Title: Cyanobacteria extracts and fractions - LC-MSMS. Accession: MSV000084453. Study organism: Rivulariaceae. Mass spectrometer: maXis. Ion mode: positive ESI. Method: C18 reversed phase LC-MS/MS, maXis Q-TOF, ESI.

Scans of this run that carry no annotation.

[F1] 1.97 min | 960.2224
+++ >25%:
644.0145 339.1822 341.1965
++ 5-25%:
645.0111 340.1844 357.1945 622.0271
+ <5%:
342.2002 340.1399

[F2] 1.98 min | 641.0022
+++ >25%:
602.0217
++ 5-25%:
603.0289 641.0071 542.0169 622.0284 604.0220 366.8705 448.8633 496.8329

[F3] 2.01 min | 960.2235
+++ >25%:
644.0113 339.1854 341.1999
++ 5-25%:
645.0165 357.1950 622.0222 340.1848 646.0273 342.1985
+ <5%:
343.2017

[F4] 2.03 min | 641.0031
+++ >25%:
602.0237
++ 5-25%:
603.0228 482.8658 70.9244 84.0559 520.8596 622.0388 393.6697

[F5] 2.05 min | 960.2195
+++ >25%:
644.0111 339.1833 341.1969
++ 5-25%:
645.0168 340.1871 357.1886 622.0298
+ <5%:
158.9417 358.1945 631.8573

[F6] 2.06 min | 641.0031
+++ >25%:
602.0231 641.0015
++ 5-25%:
603.0254 622.0246 538.0220 582.0173

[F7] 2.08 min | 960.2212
+++ >25%:
644.0092 339.1829
++ 5-25%:
341.1991 645.0145 357.1962 340.1881 342.2039
+ <5%:
622.0281 343.2071 624.0319

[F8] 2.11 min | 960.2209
+++ >25%:
644.0118 339.1832
++ 5-25%:
341.1957 340.1865 645.0070
+ <5%:
623.0467 622.0312 337.1689 357.1948 158.9377

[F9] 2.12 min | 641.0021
+++ >25%:
602.0233
++ 5-25%:
603.0343 640.9976 506.8884 518.0131 622.0255 540.0035 637.9740 466.8468

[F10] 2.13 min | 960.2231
+++ >25%:
644.0119 339.1830
++ 5-25%:
357.1913 645.0123 340.1860 341.1942 342.2054 622.0295 158.9411
+ <5%:
646.0151

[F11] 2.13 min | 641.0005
+++ >25%:
602.0238
++ 5-25%:
622.0254 641.0073 603.0330 540.0082 341.1919 521.8960

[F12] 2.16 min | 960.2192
+++ >25%:
644.0109 339.1820
++ 5-25%:
341.1967 340.1839 645.0140 357.1875 342.1998
+ <5%:
622.0335 343.2157 647.0149

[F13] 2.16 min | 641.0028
+++ >25%:
602.0219
++ 5-25%:
603.0225 622.0261 90.9465 484.8513 435.9723 637.9688

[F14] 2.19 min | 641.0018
+++ >25%:
602.0226
++ 5-25%:
622.0298 603.0267 640.9943 226.9372 325.2038 220.9092

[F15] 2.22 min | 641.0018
+++ >25%:
602.0230 640.9987
++ 5-25%:
622.0180 582.0193 603.0341 518.0022 325.1688

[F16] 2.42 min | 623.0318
+++ >25%:
623.0313 540.0041 477.9854 558.0143
++ 5-25%:
393.9635 475.9886 455.9827 413.9714 415.9664 541.0038

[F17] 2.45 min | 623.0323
+++ >25%:
623.0317 540.0037 477.9850
++ 5-25%:
558.0150 475.9903 393.9633 455.9821 415.9667 413.9697 541.0073

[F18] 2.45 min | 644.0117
+++ >25%:
644.0115 602.0166
++ 5-25%:
622.0266 582.0165 518.0030 540.0063 562.0057 158.9438
+ <5%:
414.8457

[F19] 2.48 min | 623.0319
+++ >25%:
623.0317 540.0038 477.9850 558.0151
++ 5-25%:
475.9897 393.9632 455.9816 415.9669 413.9704 541.0076

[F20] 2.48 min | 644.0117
+++ >25%:
644.0109 602.0227
++ 5-25%:
622.0197 639.9793 582.0123 518.0041 466.8659
+ <5%:
541.9980 572.8611

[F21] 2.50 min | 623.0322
+++ >25%:
623.0318 540.0038 477.9847 558.0150
++ 5-25%:
475.9891 393.9631 455.9816 413.9709 415.9663 541.0060

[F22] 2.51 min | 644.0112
+++ >25%:
644.0092 602.0203
++ 5-25%:
603.0193 622.0333 269.9796 524.8233
+ <5%:
472.7629

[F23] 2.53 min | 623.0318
+++ >25%:
623.0317 540.0035 477.9851 558.0143
++ 5-25%:
393.9634 475.9897 455.9814 413.9711 415.9655 331.9434

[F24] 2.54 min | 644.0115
+++ >25%:
644.0094 602.0210
++ 5-25%:
582.0167 373.9543 603.0436
+ <5%:
351.9686 440.8315

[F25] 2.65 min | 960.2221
+++ >25%:
644.0119 339.1828
++ 5-25%:
341.1979 645.0192 340.1877 357.1944 622.0223
+ <5%:
342.2001 533.3802

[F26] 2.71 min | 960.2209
+++ >25%:
644.0110 339.1843 341.1975
++ 5-25%:
645.0096 357.1938 342.2014 340.1891 288.8953
+ <5%:
176.1255

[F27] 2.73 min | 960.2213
+++ >25%:
644.0095 339.1831
++ 5-25%:
341.2004 357.1910 645.0153 340.1892 622.0354 90.9439
+ <5%:
343.2146 226.9326

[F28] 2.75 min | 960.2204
+++ >25%:
644.0110 339.1836
++ 5-25%:
341.1967 340.1847 342.1998 622.0291 357.1962 645.0129 343.2106
+ <5%:
90.9435

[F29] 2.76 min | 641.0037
+++ >25%:
602.0223
++ 5-25%:
622.0323 603.0293 640.9994 581.9971 280.9185 453.4240

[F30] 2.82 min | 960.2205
+++ >25%:
644.0117 339.1841 341.2001
++ 5-25%:
645.0195 340.1855 342.2016 622.0344 357.1890 337.1613 646.0161

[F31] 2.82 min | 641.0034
+++ >25%:
602.0255
++ 5-25%:
622.0252 641.0070 637.9951 582.0079 603.0155 262.9048 465.9993

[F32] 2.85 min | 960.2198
+++ >25%:
644.0141 339.1812 357.1945 341.1979
++ 5-25%:
645.0172 340.1894 342.2082 358.2020 90.9410 622.0239

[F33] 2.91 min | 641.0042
+++ >25%:
602.0232
++ 5-25%:
603.0256 641.0012 622.0104 623.0398 566.7566 507.3029

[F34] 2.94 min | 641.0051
+++ >25%:
602.0234
++ 5-25%:
622.0312 641.0070 412.8983 637.9639

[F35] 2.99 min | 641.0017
+++ >25%:
602.0220 641.0048
++ 5-25%:
582.0204 252.9953

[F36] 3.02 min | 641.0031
+++ >25%:
602.0218
++ 5-25%:
603.0259 622.0245 226.9354 158.9388 507.9312 434.8716 385.1465 458.7232

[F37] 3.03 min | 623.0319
+++ >25%:
623.0311 540.0040 477.9854 558.0156
++ 5-25%:
393.9633 475.9893 455.9819 415.9666 413.9693 541.0060

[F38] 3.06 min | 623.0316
+++ >25%:
623.0316 540.0037 477.9851
++ 5-25%:
558.0143 393.9633 475.9895 455.9820 413.9706 415.9651 331.9434

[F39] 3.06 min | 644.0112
+++ >25%:
644.0101 602.0209
++ 5-25%:
622.0291 603.0240 562.0132 262.8991 502.9944 339.1796 406.8399

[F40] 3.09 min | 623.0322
+++ >25%:
623.0316 540.0034 477.9852 558.0147
++ 5-25%:
475.9885 455.9825 393.9636 415.9660 413.9703 331.9425

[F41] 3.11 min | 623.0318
+++ >25%:
623.0323 540.0040 477.9859 558.0154
++ 5-25%:
475.9895 393.9641 455.9821 413.9709 415.9666 541.0073

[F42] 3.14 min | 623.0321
+++ >25%:
623.0320 540.0037 477.9855 558.0146
++ 5-25%:
475.9897 393.9627 455.9827 415.9659 413.9699 541.0060

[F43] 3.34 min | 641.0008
+++ >25%:
602.0206
++ 5-25%:
622.0338 316.8909 339.1782 366.8771 603.0327

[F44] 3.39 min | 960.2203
+++ >25%:
644.0098 339.1835
++ 5-25%:
341.1996 340.1918 645.0153 357.1973 342.1944 343.2148 358.1933 730.7149

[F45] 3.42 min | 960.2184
+++ >25%:
644.0104 339.1849
++ 5-25%:
341.1967 340.1852 645.0129
+ <5%:
629.4209 728.0236 646.0165 357.1978 643.0945

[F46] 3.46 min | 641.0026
+++ >25%:
602.0222 622.0225
++ 5-25%:
540.0025 603.0168 80.9134

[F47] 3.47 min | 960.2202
+++ >25%:
644.0093 339.1847
++ 5-25%:
357.1975 341.1938 340.1869 645.0054 226.9288 622.0292 288.9114

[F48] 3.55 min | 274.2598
+++ >25%:
274.2596
++ 5-25%:
256.2484 106.0563 88.0434
+ <5%:
230.2329 102.0592 176.9216 84.9253 158.9029 212.2189

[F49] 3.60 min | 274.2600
+++ >25%:
274.2600
++ 5-25%:
256.2483 88.0427 84.9240 70.0269
+ <5%:
210.9306 158.9055 214.8964 230.2279 102.0589

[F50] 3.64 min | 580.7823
+++ >25%:
488.2253 488.7266 580.7811
++ 5-25%:
489.2292 150.0666 479.2160 429.6798 274.1302 489.7271 168.0790

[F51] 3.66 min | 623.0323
+++ >25%:
623.0322 540.0037 477.9853 558.0153
++ 5-25%:
393.9631 475.9898 455.9826 415.9657 413.9706 331.9429

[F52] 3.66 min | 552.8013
+++ >25%:
140.0808 168.0790 150.0658 181.1115 417.2066 436.2395
++ 5-25%:
209.1090 251.1233 274.1310 136.0844

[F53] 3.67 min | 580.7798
+++ >25%:
488.2250 488.7263 580.7812
++ 5-25%:
489.2287 150.0660 274.1283 479.2170 429.6805
+ <5%:
327.1436 142.0606

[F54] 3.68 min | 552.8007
+++ >25%:
140.0807 168.0791 150.0660 417.2069 181.1114 436.2375
++ 5-25%:
136.0856 251.1235 209.1090 334.1656

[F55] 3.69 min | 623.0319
+++ >25%:
623.0320 540.0034 477.9847
++ 5-25%:
558.0143 475.9893 393.9626 455.9817 413.9693 541.0070 415.9659

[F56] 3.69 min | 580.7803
+++ >25%:
488.2250 488.7265 580.7803
++ 5-25%:
489.2274 150.0660 479.2175 274.1299 429.6839
+ <5%:
489.7287 438.6892

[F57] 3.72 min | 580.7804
+++ >25%:
488.2247 488.7264 580.7802
++ 5-25%:
489.2274 150.0662 274.1300 429.6824
+ <5%:
479.2191 327.1415 489.7292

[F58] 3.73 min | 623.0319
+++ >25%:
623.0311 540.0037 477.9857 558.0142
++ 5-25%:
393.9627 475.9890 455.9823 415.9666 413.9699 541.0074

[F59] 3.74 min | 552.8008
+++ >25%:
140.0807 168.0787 150.0661 417.2066 181.1119
++ 5-25%:
436.2380 136.0853 334.1654 251.1232 209.1098

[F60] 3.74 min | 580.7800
+++ >25%:
488.2249 488.7266 580.7803
++ 5-25%:
489.2283 150.0659 274.1300 429.6838 168.0796 140.0808 479.2206

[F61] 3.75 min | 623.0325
+++ >25%:
623.0322 540.0039 477.9850 558.0153
++ 5-25%:
455.9831 475.9888 393.9638 415.9663 413.9699 541.0076

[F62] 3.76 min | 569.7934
+++ >25%:
140.0808 168.0789 150.0661 417.2066 215.0990
++ 5-25%:
436.2364 170.0733 251.1232 334.1656 243.0959

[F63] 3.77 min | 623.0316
+++ >25%:
623.0321 540.0043 477.9853 558.0153
++ 5-25%:
475.9903 455.9825 393.9636 415.9660 413.9698 541.0063

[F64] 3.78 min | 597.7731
+++ >25%:
505.2180 505.7202 597.7733
++ 5-25%:
506.2209 150.0663 446.6776 496.2120 308.1171
+ <5%:
496.7130 506.7192

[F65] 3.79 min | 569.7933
+++ >25%:
140.0808 168.0790 150.0660 417.2067 215.0989
++ 5-25%:
436.2377 170.0741 334.1646 243.0965 251.1227

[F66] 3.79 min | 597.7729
+++ >25%:
505.2173 505.7192 597.7723
++ 5-25%:
506.2206 150.0668 446.6767 496.2123
+ <5%:
308.1171 506.7210 496.7137

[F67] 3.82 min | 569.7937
+++ >25%:
140.0807 168.0788 150.0667 417.2072 215.0995
++ 5-25%:
436.2388 170.0743 251.1239 334.1649 243.0969

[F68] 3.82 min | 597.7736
+++ >25%:
505.2179 505.7192 597.7720
++ 5-25%:
506.2217 150.0660 446.6747 308.1151 496.2129 506.7240 496.7114

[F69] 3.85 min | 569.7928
+++ >25%:
140.0806 168.0784 150.0663 417.2058 215.1002
++ 5-25%:
251.1250 436.2345 418.2100 243.0966 334.1637

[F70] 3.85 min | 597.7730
+++ >25%:
505.2169 505.7187 597.7703
++ 5-25%:
506.2219 150.0671 496.2167 308.1170 446.6770 514.2233 344.1345

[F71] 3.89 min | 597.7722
+++ >25%:
505.2159 505.7174 597.7742
++ 5-25%:
150.0645 308.1173 496.7116 506.2245 447.1802 446.6808 334.1640

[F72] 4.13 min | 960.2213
+++ >25%:
644.0092 339.1815
++ 5-25%:
341.1898 645.0181 340.1785 357.1924 343.2139 943.0942

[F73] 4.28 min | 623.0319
+++ >25%:
623.0319 540.0043 477.9859 558.0146
++ 5-25%:
475.9897 393.9627 455.9830 413.9703 415.9654 331.9431

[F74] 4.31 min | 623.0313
+++ >25%:
623.0318 540.0041 477.9859 558.0158
++ 5-25%:
393.9627 475.9903 455.9820 415.9665 413.9711 331.9432

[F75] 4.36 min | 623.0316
+++ >25%:
623.0318 540.0040 477.9856 558.0148
++ 5-25%:
393.9628 475.9893 455.9834 415.9655 413.9696 541.0066

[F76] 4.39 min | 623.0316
+++ >25%:
623.0313 540.0036 477.9845 558.0145
++ 5-25%:
393.9644 475.9896 455.9828 415.9648 413.9707 541.0071

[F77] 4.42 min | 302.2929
+++ >25%:
302.2924
++ 5-25%:
284.2818 106.0561 88.0410
+ <5%:
166.9155 102.0592 188.8972 134.8963 240.2474 258.2659

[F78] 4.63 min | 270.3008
+++ >25%:
270.3010 186.1998
+ <5%:
187.2029 184.1829 102.0954 130.9738 84.9244 132.9065 133.9882 210.9226

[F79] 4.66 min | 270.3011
+++ >25%:
270.3012 186.2008
++ 5-25%:
102.0979
+ <5%:
187.2028 184.1849 114.0963 132.9008 130.9755 83.0522 117.9673

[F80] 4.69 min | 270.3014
+++ >25%:
270.3008 186.2004
+ <5%:
187.2036 184.1864 102.0974 226.2348 84.9248 98.9544 188.8982 168.9228

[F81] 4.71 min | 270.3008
+++ >25%:
270.3014 186.2002
++ 5-25%:
102.0969 184.1832
+ <5%:
187.2034 186.9196 80.9126 84.9238 117.9683

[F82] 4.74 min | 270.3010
+++ >25%:
270.3001 186.2012
+ <5%:
187.2068 188.8985 102.0945 132.9091 226.2286 112.9602 114.8882 192.8884

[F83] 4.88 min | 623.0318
+++ >25%:
623.0321 540.0041 477.9854 558.0146
++ 5-25%:
475.9896 393.9621 455.9819 413.9696 415.9660 331.9444

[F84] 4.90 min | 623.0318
+++ >25%:
623.0317 540.0030 477.9843 558.0145
++ 5-25%:
475.9903 393.9629 455.9832 415.9659 413.9705 541.0074

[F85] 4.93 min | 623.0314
+++ >25%:
623.0321 540.0040 477.9856 558.0148
++ 5-25%:
475.9897 393.9635 455.9823 413.9701 415.9660 331.9433

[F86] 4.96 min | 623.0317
+++ >25%:
623.0317 540.0036 477.9850 558.0164
++ 5-25%:
455.9827 475.9896 393.9631 413.9698 415.9667 541.0074

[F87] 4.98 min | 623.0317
+++ >25%:
623.0312 540.0034 477.9844 558.0148
++ 5-25%:
393.9624 475.9890 455.9824 413.9702 415.9647 541.0063

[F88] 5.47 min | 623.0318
+++ >25%:
623.0322 540.0038 477.9854 558.0154
++ 5-25%:
393.9641 475.9897 455.9833 413.9705 331.9440 415.9664

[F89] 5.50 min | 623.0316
+++ >25%:
623.0322 540.0030 477.9853 558.0146
++ 5-25%:
393.9623 475.9895 455.9818 413.9708 415.9647 331.9433

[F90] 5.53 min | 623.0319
+++ >25%:
623.0323 540.0040 477.9851 558.0151
++ 5-25%:
475.9897 393.9626 455.9828 413.9709 415.9653 541.0080

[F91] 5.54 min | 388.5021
+++ >25%:
225.0257 299.0499 223.0461 207.0117
++ 5-25%:
281.0357 167.0311 300.0511 227.0212 149.0176 224.0459

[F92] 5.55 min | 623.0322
+++ >25%:
623.0317 540.0039 477.9845 558.0151
++ 5-25%:
393.9635 475.9897 455.9822 413.9709 415.9651 331.9426

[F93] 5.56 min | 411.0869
+++ >25%:
411.0866
+ <5%:
188.9001

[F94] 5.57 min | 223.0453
+++ >25%:
190.9805 208.9908 207.0116
++ 5-25%:
194.9729 109.0705 119.9334 206.9075 130.9743 73.0103 101.9179

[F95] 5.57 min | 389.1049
+++ >25%:
225.0246 223.0456 299.0499
++ 5-25%:
207.0135 226.0246 281.0354 167.0332 149.0192 227.0144 300.0482

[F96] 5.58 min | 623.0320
+++ >25%:
623.0313 540.0038 477.9849 558.0159
++ 5-25%:
475.9896 393.9630 455.9823 413.9695 331.9427 415.9663

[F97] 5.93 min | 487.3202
+++ >25%:
487.3191
++ 5-25%:
429.3128
+ <5%:
430.3167 300.8929 214.8992 342.8439 336.8806 485.1040

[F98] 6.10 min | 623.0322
+++ >25%:
623.0320 540.0035 477.9850
++ 5-25%:
558.0158 475.9902 393.9627 455.9827 413.9703 415.9647 541.0042

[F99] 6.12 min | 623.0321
+++ >25%:
623.0323 540.0036 477.9860 558.0159
++ 5-25%:
393.9626 475.9900 455.9823 413.9702 415.9649 331.9432

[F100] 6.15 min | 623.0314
+++ >25%:
623.0314 540.0043 477.9857 558.0145
++ 5-25%:
475.9894 393.9641 455.9828 415.9667 413.9699 541.0071
